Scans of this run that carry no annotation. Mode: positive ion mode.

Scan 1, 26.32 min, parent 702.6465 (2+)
| m/z | RelativeIntensity |
| --- | --- |
| 69.0698 | 2 |
| 81.0697 | 3 |
| 83.0855 | 3 |
| 91.0544 | 2 |
| 95.0854 | 2 |
| 105.0698 | 38 |
| 106.0730 | 7 |
| 109.1008 | 2 |
| 117.0697 | 18 |
| 118.0730 | 5 |
| 120.0806 | 2 |
| 122.0965 | 6 |
| 123.1165 | 2 |
| 131.0855 | 24 |
| 132.0889 | 6 |
| 143.0852 | 4 |
| 145.1011 | 9 |
| 159.1164 | 3 |
| 171.1167 | 2 |
| 173.1323 | 4 |
| 187.1481 | 6 |
| 188.1509 | 2 |
| 201.1636 | 4 |
| 215.1790 | 2 |
| 355.2987 | 16 |
| 356.3022 | 15 |
| 358.3104 | 15 |
| 367.2989 | 5 |
| 368.3007 | 4 |
| 384.3253 | 82 |
| 385.3288 | 100 |
| 401.3520 | 30 |
| 402.3553 | 41 |
| 666.6007 | 12 |

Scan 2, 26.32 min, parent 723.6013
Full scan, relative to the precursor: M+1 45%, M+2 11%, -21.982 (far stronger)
| m/z | RelativeIntensity |
| --- | --- |
| 59.0492 | 4 |
| 59.0604 | 5 |
| 60.0811 | 2 |
| 102.8982 | 2 |
| 111.0363 | 2 |
| 117.0911 | 2 |
| 146.0128 | 2 |
| 411.7877 | 2 |
| 723.5988 | 100 |

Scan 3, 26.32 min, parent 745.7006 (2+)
| m/z | RelativeIntensity |
| --- | --- |
| 60.0557 | 7 |
| 60.0808 | 13 |
| 91.9977 | 3 |
| 103.3151 | 3 |
| 105.0698 | 43 |
| 106.0732 | 4 |
| 110.1300 | 3 |
| 117.0696 | 9 |
| 122.0963 | 5 |
| 131.0853 | 16 |
| 145.1002 | 7 |
| 201.1638 | 3 |
| 204.5320 | 3 |
| 215.1780 | 3 |
| 222.8262 | 3 |
| 248.8982 | 3 |
| 264.2804 | 3 |
| 355.2982 | 12 |
| 356.3023 | 5 |
| 367.2966 | 5 |
| 383.3137 | 4 |
| 384.3254 | 100 |
| 385.3281 | 25 |
| 386.3403 | 37 |
| 387.3440 | 41 |
| 389.2788 | 3 |
| 401.3519 | 59 |
| 402.3554 | 14 |
| 403.3671 | 10 |
| 403.9440 | 3 |
| 404.3709 | 9 |
| 543.8450 | 3 |
| 555.8987 | 3 |
| 629.6293 | 3 |
| 665.5986 | 16 |
| 668.6161 | 6 |

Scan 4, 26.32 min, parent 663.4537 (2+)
| m/z | RelativeIntensity |
| --- | --- |
| 53.7950 | 2 |
| 57.0700 | 4 |
| 76.8614 | 2 |
| 88.9276 | 2 |
| 100.1119 | 25 |
| 111.5799 | 2 |
| 117.1383 | 7 |
| 121.1151 | 3 |
| 204.8432 | 3 |
| 210.6581 | 3 |
| 214.4459 | 3 |
| 307.1064 | 3 |
| 327.0765 | 3 |
| 364.3576 | 14 |
| 381.3823 | 55 |
| 383.1387 | 17 |
| 383.3985 | 4 |
| 439.2022 | 46 |
| 484.0791 | 3 |
| 495.2651 | 100 |
| 551.3270 | 33 |
| 607.3893 | 10 |
| 645.6277 | 21 |
| 646.0480 | 3 |

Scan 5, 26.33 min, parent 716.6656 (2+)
| m/z | RelativeIntensity |
| --- | --- |
| 59.0493 | 2 |
| 59.0605 | 3 |
| 60.0808 | 4 |
| 81.0697 | 3 |
| 95.0854 | 2 |
| 105.0697 | 54 |
| 106.0735 | 2 |
| 109.7509 | 2 |
| 117.0696 | 13 |
| 122.0961 | 8 |
| 131.0855 | 10 |
| 143.0854 | 2 |
| 143.8015 | 2 |
| 148.6085 | 2 |
| 200.0099 | 2 |
| 201.1641 | 2 |
| 355.2985 | 5 |
| 358.3104 | 16 |
| 367.2978 | 4 |
| 372.3232 | 5 |
| 375.3329 | 3 |
| 384.3253 | 67 |
| 386.3408 | 100 |
| 387.3426 | 7 |
| 388.3489 | 5 |
| 389.3500 | 3 |
| 401.3520 | 30 |
| 403.3673 | 22 |
| 546.3589 | 2 |
| 650.0600 | 3 |
| 667.6109 | 8 |

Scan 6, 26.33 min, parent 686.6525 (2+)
| m/z | RelativeIntensity |
| --- | --- |
| 81.0696 | 2 |
| 95.0854 | 2 |
| 97.1009 | 2 |
| 105.0697 | 91 |
| 106.0730 | 18 |
| 109.1011 | 2 |
| 117.0696 | 14 |
| 118.0730 | 4 |
| 120.0805 | 3 |
| 122.0962 | 12 |
| 123.0997 | 2 |
| 131.0853 | 16 |
| 132.0883 | 6 |
| 143.0852 | 2 |
| 145.1010 | 7 |
| 146.1048 | 2 |
| 159.1159 | 2 |
| 173.1323 | 2 |
| 187.1484 | 2 |
| 355.2991 | 5 |
| 356.3029 | 7 |
| 358.3109 | 2 |
| 368.3000 | 3 |
| 384.3255 | 39 |
| 385.3285 | 52 |
| 386.3409 | 92 |
| 387.3443 | 100 |
| 401.3524 | 11 |
| 402.3549 | 17 |
| 403.3685 | 12 |
| 404.3708 | 15 |
| 668.6118 | 3 |

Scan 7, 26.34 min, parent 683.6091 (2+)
| m/z | RelativeIntensity |
| --- | --- |
| 69.0699 | 2 |
| 83.0857 | 4 |
| 91.0545 | 2 |
| 100.1119 | 46 |
| 101.1091 | 3 |
| 101.1152 | 16 |
| 105.0697 | 35 |
| 117.0697 | 14 |
| 117.1382 | 12 |
| 118.1420 | 3 |
| 120.0806 | 3 |
| 122.0962 | 3 |
| 131.0853 | 24 |
| 143.0853 | 5 |
| 145.1010 | 10 |
| 159.1167 | 5 |
| 187.1478 | 3 |
| 209.1332 | 2 |
| 215.1791 | 3 |
| 272.2005 | 3 |
| 355.2985 | 13 |
| 364.3568 | 9 |
| 364.6583 | 2 |
| 365.3605 | 16 |
| 366.3636 | 10 |
| 367.2969 | 4 |
| 381.3834 | 34 |
| 382.3864 | 72 |
| 383.3895 | 57 |
| 384.3253 | 100 |
| 386.3405 | 5 |
| 401.3515 | 30 |
| 539.1598 | 2 |
| 645.6183 | 2 |
| 647.6345 | 73 |
| 665.5887 | 4 |

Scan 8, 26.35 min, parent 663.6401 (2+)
| m/z | RelativeIntensity |
| --- | --- |
| 57.0700 | 5 |
| 57.8355 | 2 |
| 87.3930 | 3 |
| 100.1119 | 46 |
| 117.1386 | 6 |
| 121.0546 | 3 |
| 139.7928 | 3 |
| 208.9546 | 3 |
| 215.5222 | 3 |
| 327.0756 | 4 |
| 337.2707 | 3 |
| 364.3561 | 15 |
| 381.3835 | 67 |
| 383.1398 | 18 |
| 439.2014 | 40 |
| 495.2655 | 100 |
| 551.3278 | 32 |
| 607.3902 | 11 |
| 642.5729 | 3 |
| 645.6290 | 20 |

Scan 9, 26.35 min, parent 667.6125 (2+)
| m/z | RelativeIntensity |
| --- | --- |
| 69.0700 | 3 |
| 81.0695 | 3 |
| 83.0854 | 7 |
| 95.0852 | 3 |
| 97.1014 | 3 |
| 100.1120 | 50 |
| 101.1152 | 14 |
| 105.0697 | 97 |
| 117.0696 | 13 |
| 117.1384 | 11 |
| 118.1423 | 4 |
| 121.1011 | 3 |
| 122.0964 | 11 |
| 131.0854 | 24 |
| 145.1012 | 6 |
| 148.0820 | 3 |
| 159.1166 | 5 |
| 173.1324 | 3 |
| 174.5720 | 3 |
| 355.2997 | 7 |
| 365.3597 | 6 |
| 366.3661 | 5 |
| 367.3003 | 4 |
| 367.3757 | 9 |
| 368.3814 | 5 |
| 381.3818 | 17 |
| 382.3875 | 33 |
| 383.3940 | 28 |
| 384.3253 | 56 |
| 384.4006 | 32 |
| 385.4055 | 21 |
| 386.2904 | 5 |
| 386.3408 | 100 |
| 401.3511 | 7 |
| 403.3669 | 5 |
| 649.6497 | 43 |

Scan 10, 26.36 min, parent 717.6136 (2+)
| m/z | RelativeIntensity |
| --- | --- |
| 81.0700 | 6 |
| 83.0854 | 4 |
| 95.0853 | 8 |
| 105.0698 | 100 |
| 106.0732 | 7 |
| 117.0699 | 14 |
| 119.0845 | 4 |
| 120.0806 | 5 |
| 122.0963 | 21 |
| 123.1166 | 4 |
| 131.0854 | 23 |
| 145.1011 | 8 |
| 157.1007 | 5 |
| 159.1166 | 5 |
| 201.1637 | 4 |
| 215.1790 | 4 |
| 355.2982 | 19 |
| 358.3089 | 6 |
| 359.3128 | 5 |
| 367.2995 | 5 |
| 372.3255 | 26 |
| 382.3108 | 16 |
| 384.3256 | 96 |
| 385.3292 | 19 |
| 386.3396 | 25 |
| 387.3446 | 35 |
| 399.3383 | 19 |
| 400.3217 | 15 |
| 401.3524 | 43 |
| 402.3541 | 9 |
| 403.3662 | 5 |
| 404.3706 | 6 |
| 417.3468 | 32 |
| 663.5765 | 5 |
| 668.6154 | 6 |
| 681.5869 | 9 |

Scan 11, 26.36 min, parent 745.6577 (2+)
| m/z | RelativeIntensity |
| --- | --- |
| 53.7156 | 3 |
| 58.8276 | 3 |
| 59.0606 | 3 |
| 60.0557 | 4 |
| 60.0808 | 10 |
| 67.9644 | 3 |
| 91.9985 | 7 |
| 95.0854 | 4 |
| 105.0698 | 41 |
| 106.0731 | 6 |
| 117.0697 | 18 |
| 122.0962 | 6 |
| 123.0989 | 3 |
| 131.0852 | 17 |
| 145.1010 | 7 |
| 157.1014 | 3 |
| 159.1164 | 4 |
| 173.1320 | 3 |
| 272.4332 | 4 |
| 315.6107 | 3 |
| 341.1277 | 3 |
| 355.2991 | 17 |
| 356.3034 | 3 |
| 367.2968 | 6 |
| 384.3256 | 100 |
| 385.3287 | 36 |
| 386.3409 | 35 |
| 387.3445 | 38 |
| 401.3523 | 63 |
| 402.3585 | 17 |
| 403.3679 | 8 |
| 404.3693 | 12 |
| 417.4357 | 4 |
| 665.5973 | 17 |
| 668.6153 | 5 |
| 760.6697 | 4 |

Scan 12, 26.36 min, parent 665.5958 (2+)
| m/z | RelativeIntensity |
| --- | --- |
| 55.0543 | 3 |
| 83.0854 | 4 |
| 100.1119 | 100 |
| 117.1385 | 21 |
| 131.0850 | 2 |
| 364.3564 | 21 |
| 366.3720 | 22 |
| 381.3829 | 99 |
| 383.3988 | 92 |
| 384.3242 | 5 |
| 647.6438 | 60 |

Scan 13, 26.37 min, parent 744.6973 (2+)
| m/z | RelativeIntensity |
| --- | --- |
| 58.0652 | 4 |
| 59.0605 | 12 |
| 60.0557 | 7 |
| 60.0809 | 16 |
| 105.0697 | 51 |
| 117.0696 | 11 |
| 122.0963 | 9 |
| 131.0854 | 13 |
| 143.0847 | 3 |
| 145.1007 | 5 |
| 159.1163 | 2 |
| 173.1324 | 4 |
| 187.1479 | 3 |
| 194.7485 | 2 |
| 201.1635 | 2 |
| 294.2805 | 2 |
| 355.2983 | 11 |
| 355.6041 | 2 |
| 367.2967 | 4 |
| 372.1528 | 2 |
| 382.3084 | 6 |
| 384.3254 | 83 |
| 386.3409 | 100 |
| 387.3407 | 3 |
| 399.3376 | 4 |
| 400.3612 | 3 |
| 401.3522 | 36 |
| 403.3678 | 27 |
| 414.3707 | 3 |
| 515.5547 | 2 |
| 557.5698 | 3 |
| 663.5695 | 4 |
| 667.6096 | 10 |
| 681.5928 | 4 |

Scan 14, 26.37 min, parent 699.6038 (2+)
| m/z | RelativeIntensity |
| --- | --- |
| 69.0697 | 5 |
| 81.0699 | 6 |
| 91.0542 | 4 |
| 97.1012 | 4 |
| 105.0698 | 84 |
| 105.1522 | 4 |
| 109.1006 | 4 |
| 117.0698 | 26 |
| 120.0808 | 8 |
| 121.0434 | 4 |
| 122.0963 | 16 |
| 131.0854 | 31 |
| 143.0860 | 6 |
| 145.1007 | 13 |
| 155.0848 | 6 |
| 158.0676 | 4 |
| 159.1171 | 8 |
| 169.1010 | 6 |
| 171.1164 | 6 |
| 173.1326 | 6 |
| 197.4564 | 5 |
| 201.1637 | 5 |
| 353.2808 | 5 |
| 355.2985 | 14 |
| 365.2828 | 5 |
| 367.2979 | 6 |
| 382.3115 | 46 |
| 384.3252 | 100 |
| 399.3366 | 29 |
| 400.3134 | 8 |
| 400.3573 | 19 |
| 401.3512 | 37 |
| 417.3458 | 17 |
| 588.0304 | 5 |
| 663.5793 | 11 |
| 691.6647 | 5 |

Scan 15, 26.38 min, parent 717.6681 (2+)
| m/z | RelativeIntensity |
| --- | --- |
| 81.0699 | 4 |
| 83.0853 | 4 |
| 105.0697 | 100 |
| 106.0730 | 6 |
| 109.1010 | 5 |
| 117.0697 | 18 |
| 120.0802 | 6 |
| 122.0963 | 20 |
| 131.0853 | 28 |
| 143.0857 | 4 |
| 145.1008 | 9 |
| 155.0848 | 6 |
| 159.1163 | 5 |
| 171.1166 | 4 |
| 173.1326 | 4 |
| 355.2990 | 16 |
| 356.2998 | 4 |
| 358.3100 | 4 |
| 359.3129 | 4 |
| 367.2969 | 8 |
| 372.3253 | 24 |
| 382.3090 | 22 |
| 384.3253 | 95 |
| 385.3278 | 19 |
| 386.3412 | 19 |
| 387.3445 | 35 |
| 399.3364 | 18 |
| 400.3215 | 14 |
| 401.3518 | 33 |
| 402.3557 | 9 |
| 403.3679 | 6 |
| 404.3694 | 7 |
| 417.3463 | 29 |
| 663.5793 | 10 |
| 668.6091 | 7 |
| 681.5920 | 6 |

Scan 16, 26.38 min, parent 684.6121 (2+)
| m/z | RelativeIntensity |
| --- | --- |
| 95.0853 | 4 |
| 100.1118 | 29 |
| 101.1154 | 11 |
| 105.0698 | 57 |
| 106.0731 | 8 |
| 117.0696 | 30 |
| 117.1385 | 4 |
| 118.0728 | 5 |
| 122.0963 | 6 |
| 123.1002 | 5 |
| 128.2749 | 3 |
| 131.0854 | 35 |
| 132.0889 | 10 |
| 144.0887 | 4 |
| 145.1007 | 11 |
| 173.1325 | 8 |
| 225.4412 | 4 |
| 287.3281 | 4 |
| 355.2986 | 10 |
| 356.3028 | 16 |
| 358.3073 | 4 |
| 365.3613 | 7 |
| 366.3636 | 9 |
| 367.3000 | 4 |
| 368.3028 | 5 |
| 381.3824 | 14 |
| 382.3859 | 40 |
| 383.3894 | 35 |
| 384.3251 | 81 |
| 384.3901 | 14 |
| 385.3286 | 100 |
| 386.3412 | 19 |
| 401.3529 | 24 |
| 402.3541 | 33 |
| 648.6381 | 46 |
| 666.5965 | 7 |

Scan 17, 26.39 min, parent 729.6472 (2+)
| m/z | RelativeIntensity |
| --- | --- |
| 61.9570 | 3 |
| 69.0699 | 4 |
| 81.0696 | 3 |
| 91.4183 | 3 |
| 95.0853 | 4 |
| 105.0698 | 64 |
| 117.0696 | 32 |
| 120.0809 | 3 |
| 122.0962 | 10 |
| 131.0853 | 40 |
| 143.0858 | 3 |
| 145.1010 | 16 |
| 171.1180 | 4 |
| 173.1322 | 8 |
| 201.1628 | 6 |
| 215.1796 | 6 |
| 229.1953 | 3 |
| 271.2072 | 3 |
| 273.0990 | 3 |
| 337.7597 | 3 |
| 354.8899 | 3 |
| 355.2988 | 14 |
| 367.2971 | 7 |
| 383.3300 | 11 |
| 384.3254 | 100 |
| 385.3308 | 17 |
| 386.3415 | 46 |
| 387.3455 | 8 |
| 401.3518 | 50 |
| 402.3533 | 11 |
| 403.3670 | 13 |
| 412.3571 | 79 |
| 429.3825 | 29 |
| 670.9802 | 3 |
| 693.6203 | 7 |
| 699.5885 | 3 |

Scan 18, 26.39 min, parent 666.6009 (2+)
| m/z | RelativeIntensity |
| --- | --- |
| 55.0543 | 3 |
| 83.0853 | 7 |
| 100.1119 | 100 |
| 101.1152 | 19 |
| 105.0695 | 3 |
| 117.1384 | 22 |
| 118.1423 | 4 |
| 364.3568 | 10 |
| 365.3602 | 19 |
| 366.3726 | 12 |
| 367.3756 | 19 |
| 381.3832 | 54 |
| 382.3863 | 72 |
| 383.3986 | 54 |
| 384.3269 | 3 |
| 384.4021 | 63 |
| 385.3288 | 3 |
| 648.6469 | 82 |

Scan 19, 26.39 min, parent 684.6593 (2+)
| m/z | RelativeIntensity |
| --- | --- |
| 95.0854 | 5 |
| 97.1010 | 4 |
| 100.1119 | 33 |
| 101.1153 | 11 |
| 105.0698 | 55 |
| 106.0730 | 10 |
| 117.0697 | 25 |
| 117.1385 | 5 |
| 118.0503 | 6 |
| 118.0732 | 7 |
| 122.0964 | 8 |
| 131.0854 | 33 |
| 132.0886 | 11 |
| 143.0855 | 5 |
| 145.1011 | 11 |
| 146.1042 | 5 |
| 159.1170 | 5 |
| 215.9079 | 4 |
| 232.6218 | 4 |
| 355.2987 | 12 |
| 356.3029 | 10 |
| 356.4377 | 5 |
| 365.3620 | 7 |
| 366.3631 | 5 |
| 381.3852 | 9 |
| 382.3861 | 38 |
| 383.3908 | 38 |
| 384.3255 | 75 |
| 384.3919 | 19 |
| 385.3286 | 100 |
| 386.3401 | 21 |
| 401.3515 | 30 |
| 402.3561 | 35 |
| 646.6315 | 8 |
| 648.6401 | 44 |
| 666.5999 | 6 |

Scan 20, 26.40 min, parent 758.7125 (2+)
| m/z | RelativeIntensity |
| --- | --- |
| 53.5685 | 3 |
| 56.7637 | 3 |
| 58.0652 | 13 |
| 59.0494 | 4 |
| 60.3867 | 4 |
| 74.0963 | 100 |
| 77.1368 | 4 |
| 105.0634 | 6 |
| 105.0697 | 33 |
| 107.1631 | 4 |
| 117.0703 | 9 |
| 121.4128 | 3 |
| 122.0963 | 7 |
| 131.0855 | 12 |
| 131.3037 | 4 |
| 355.2968 | 10 |
| 367.3009 | 6 |
| 384.3257 | 74 |
| 386.3418 | 21 |
| 395.5404 | 5 |
| 401.3521 | 33 |
| 403.3703 | 8 |
| 414.3721 | 70 |
| 431.3985 | 14 |
| 695.6402 | 7 |

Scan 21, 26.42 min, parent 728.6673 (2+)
| m/z | RelativeIntensity |
| --- | --- |
| 51.0020 | 4 |
| 53.8508 | 3 |
| 54.8264 | 4 |
| 60.0560 | 3 |
| 91.9911 | 6 |
| 97.7227 | 4 |
| 101.3468 | 4 |
| 105.0697 | 36 |
| 109.9976 | 4 |
| 113.8299 | 4 |
| 117.0698 | 11 |
| 121.1023 | 4 |
| 122.0962 | 7 |
| 131.0855 | 13 |
| 134.9086 | 5 |
| 145.1009 | 7 |
| 159.9304 | 4 |
| 355.2990 | 15 |
| 367.2995 | 5 |
| 382.3868 | 4 |
| 384.3255 | 100 |
| 386.3430 | 26 |
| 401.3522 | 36 |
| 529.5479 | 5 |
| 647.6365 | 8 |
| 665.5953 | 12 |

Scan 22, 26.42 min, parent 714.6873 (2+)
| m/z | RelativeIntensity |
| --- | --- |
| 58.0651 | 4 |
| 70.6580 | 2 |
| 74.0965 | 2 |
| 81.0698 | 3 |
| 97.1010 | 2 |
| 105.0697 | 60 |
| 106.0733 | 7 |
| 117.0696 | 5 |
| 122.0962 | 8 |
| 131.0854 | 4 |
| 145.1010 | 2 |
| 299.7992 | 2 |
| 356.3025 | 4 |
| 358.3107 | 4 |
| 384.3254 | 16 |
| 385.3280 | 14 |
| 386.3413 | 100 |
| 387.3444 | 6 |
| 401.3520 | 6 |
| 402.3548 | 7 |
| 403.3682 | 15 |
| 409.6056 | 2 |
| 414.3712 | 24 |
| 415.3751 | 30 |
| 431.3958 | 4 |
| 432.4003 | 4 |
| 482.9194 | 2 |

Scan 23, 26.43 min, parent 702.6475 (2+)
| m/z | RelativeIntensity |
| --- | --- |
| 81.0698 | 3 |
| 95.0852 | 4 |
| 105.0698 | 36 |
| 106.0730 | 7 |
| 109.1010 | 3 |
| 117.0698 | 17 |
| 118.0731 | 4 |
| 120.0805 | 2 |
| 122.0962 | 5 |
| 131.0854 | 26 |
| 132.0885 | 7 |
| 143.0855 | 3 |
| 145.1010 | 9 |
| 146.1044 | 3 |
| 157.1008 | 3 |
| 159.1169 | 3 |
| 173.1317 | 5 |
| 187.1481 | 4 |
| 188.1515 | 2 |
| 201.1635 | 3 |
| 215.1792 | 3 |
| 286.2187 | 2 |
| 355.2999 | 13 |
| 356.3029 | 14 |
| 358.3090 | 10 |
| 367.2995 | 5 |
| 368.3033 | 8 |
| 375.3360 | 3 |
| 384.3256 | 78 |
| 385.3288 | 100 |
| 401.3523 | 39 |
| 402.3555 | 46 |
| 666.5991 | 14 |

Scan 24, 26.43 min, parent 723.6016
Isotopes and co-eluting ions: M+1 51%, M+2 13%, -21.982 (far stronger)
| m/z | RelativeIntensity |
| --- | --- |
| 59.0492 | 3 |
| 59.0606 | 3 |
| 91.9979 | 2 |
| 390.3247 | 2 |
| 495.2689 | 3 |
| 515.3868 | 2 |
| 551.3228 | 3 |
| 723.5999 | 100 |

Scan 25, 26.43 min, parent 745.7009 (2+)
| m/z | RelativeIntensity |
| --- | --- |
| 59.0491 | 5 |
| 59.0605 | 3 |
| 60.0808 | 10 |
| 81.0699 | 4 |
| 95.0851 | 3 |
| 97.1011 | 4 |
| 105.0698 | 38 |
| 106.0731 | 6 |
| 117.0695 | 13 |
| 120.0806 | 4 |
| 122.0959 | 8 |
| 131.0854 | 17 |
| 136.8499 | 3 |
| 143.0868 | 3 |
| 145.1011 | 9 |
| 187.1474 | 5 |
| 271.9111 | 3 |
| 311.2377 | 3 |
| 314.2491 | 3 |
| 355.0733 | 4 |
| 355.2997 | 14 |
| 356.3055 | 3 |
| 367.2975 | 6 |
| 382.3108 | 3 |
| 384.3255 | 100 |
| 385.3281 | 31 |
| 386.3413 | 35 |
| 387.3441 | 41 |
| 401.3523 | 61 |
| 402.3552 | 11 |
| 403.3680 | 8 |
| 404.3712 | 9 |
| 544.4202 | 3 |
| 630.2393 | 3 |
| 665.5967 | 18 |
| 668.6178 | 4 |

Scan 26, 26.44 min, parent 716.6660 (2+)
| m/z | RelativeIntensity |
| --- | --- |
| 59.0492 | 2 |
| 95.0858 | 2 |
| 105.0698 | 49 |
| 106.0730 | 3 |
| 111.1172 | 2 |
| 117.0697 | 8 |
| 122.0964 | 8 |
| 131.0856 | 8 |
| 145.1010 | 5 |
| 159.1168 | 3 |
| 167.7596 | 2 |
| 187.1481 | 4 |
| 201.1631 | 4 |
| 223.4088 | 2 |
| 238.3247 | 2 |
| 355.2987 | 9 |
| 358.3096 | 16 |
| 367.2970 | 4 |
| 372.3248 | 4 |
| 375.3347 | 6 |
| 384.3260 | 63 |
| 385.3296 | 4 |
| 386.3413 | 100 |
| 387.3437 | 5 |
| 388.3487 | 7 |
| 401.3525 | 31 |
| 403.3684 | 21 |
| 565.2810 | 3 |
| 667.6104 | 6 |

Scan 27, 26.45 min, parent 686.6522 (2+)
| m/z | RelativeIntensity |
| --- | --- |
| 95.0853 | 4 |
| 105.0697 | 88 |
| 106.0730 | 18 |
| 117.0698 | 11 |
| 118.0732 | 3 |
| 122.0962 | 8 |
| 123.0996 | 2 |
| 131.0855 | 15 |
| 132.0886 | 6 |
| 143.0854 | 2 |
| 145.1009 | 6 |
| 159.1165 | 2 |
| 173.1320 | 3 |
| 187.1479 | 2 |
| 272.2025 | 2 |
| 355.2990 | 5 |
| 356.3021 | 6 |
| 358.3099 | 2 |
| 368.3041 | 2 |
| 384.3254 | 38 |
| 385.3287 | 57 |
| 386.3411 | 79 |
| 387.3444 | 100 |
| 401.3516 | 10 |
| 402.3547 | 14 |
| 403.3677 | 13 |
| 404.3718 | 14 |
| 668.6162 | 4 |

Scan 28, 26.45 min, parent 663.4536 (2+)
| m/z | RelativeIntensity |
| --- | --- |
| 52.8600 | 3 |
| 57.0699 | 6 |
| 69.1878 | 3 |
| 81.4230 | 3 |
| 83.0853 | 3 |
| 100.1120 | 32 |
| 100.5052 | 3 |
| 117.1384 | 7 |
| 117.3196 | 3 |
| 161.6843 | 3 |
| 289.5231 | 3 |
| 327.0831 | 4 |
| 339.5921 | 3 |
| 364.3572 | 13 |
| 366.8380 | 3 |
| 381.3834 | 69 |
| 383.1393 | 21 |
| 439.2018 | 55 |
| 495.2650 | 100 |
| 506.5362 | 3 |
| 551.3274 | 38 |
| 607.3878 | 13 |
| 645.6272 | 24 |

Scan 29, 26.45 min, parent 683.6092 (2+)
| m/z | RelativeIntensity |
| --- | --- |
| 81.0696 | 2 |
| 83.0856 | 4 |
| 95.0853 | 6 |
| 99.0384 | 2 |
| 100.1120 | 51 |
| 101.1151 | 16 |
| 105.0698 | 31 |
| 109.1013 | 2 |
| 117.0698 | 18 |
| 117.1383 | 10 |
| 118.1420 | 3 |
| 122.0963 | 5 |
| 131.0857 | 19 |
| 143.0856 | 2 |
| 145.1010 | 6 |
| 157.1008 | 3 |
| 159.1169 | 4 |
| 171.1163 | 3 |
| 173.1326 | 3 |
| 187.1478 | 4 |
| 201.1634 | 4 |
| 215.1783 | 3 |
| 353.2843 | 2 |
| 355.2986 | 14 |
| 364.3558 | 9 |
| 365.3603 | 18 |
| 366.3629 | 12 |
| 367.2979 | 5 |
| 381.3833 | 38 |
| 382.3868 | 78 |
| 383.3898 | 51 |
| 384.3255 | 100 |
| 386.3397 | 3 |
| 401.3528 | 33 |
| 647.6347 | 79 |
| 665.5959 | 5 |

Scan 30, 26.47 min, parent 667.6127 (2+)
| m/z | RelativeIntensity |
| --- | --- |
| 81.0701 | 4 |
| 83.0854 | 4 |
| 95.0854 | 4 |
| 100.1119 | 51 |
| 101.1096 | 3 |
| 101.1151 | 15 |
| 103.2360 | 3 |
| 105.0698 | 91 |
| 117.0698 | 13 |
| 117.1382 | 14 |
| 122.0964 | 10 |
| 131.0854 | 20 |
| 145.1010 | 9 |
| 159.1161 | 5 |
| 161.7962 | 3 |
| 173.1316 | 3 |
| 187.1483 | 4 |
| 215.1787 | 3 |
| 355.2995 | 7 |
| 364.3556 | 4 |
| 365.3599 | 7 |
| 366.3671 | 8 |
| 367.3743 | 12 |
| 368.3810 | 5 |
| 381.3822 | 12 |
| 382.3872 | 29 |
| 383.3937 | 36 |
| 384.3257 | 46 |
| 384.4014 | 29 |
| 385.4051 | 18 |
| 386.3407 | 100 |
| 401.3525 | 9 |
| 403.3657 | 7 |
| 448.4252 | 3 |
| 508.6027 | 3 |
| 649.6516 | 52 |

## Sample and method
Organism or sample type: Homo sapiens
Acquired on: Thermo Q Exactive Orbitrap
Preparation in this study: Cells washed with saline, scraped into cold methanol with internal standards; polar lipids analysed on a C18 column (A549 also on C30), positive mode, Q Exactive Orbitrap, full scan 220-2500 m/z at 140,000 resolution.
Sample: genotype: wild type; strain: A549; material: lung cancer cells; method: reversed phase C30, positive mode; time: 24 hours
Dataset: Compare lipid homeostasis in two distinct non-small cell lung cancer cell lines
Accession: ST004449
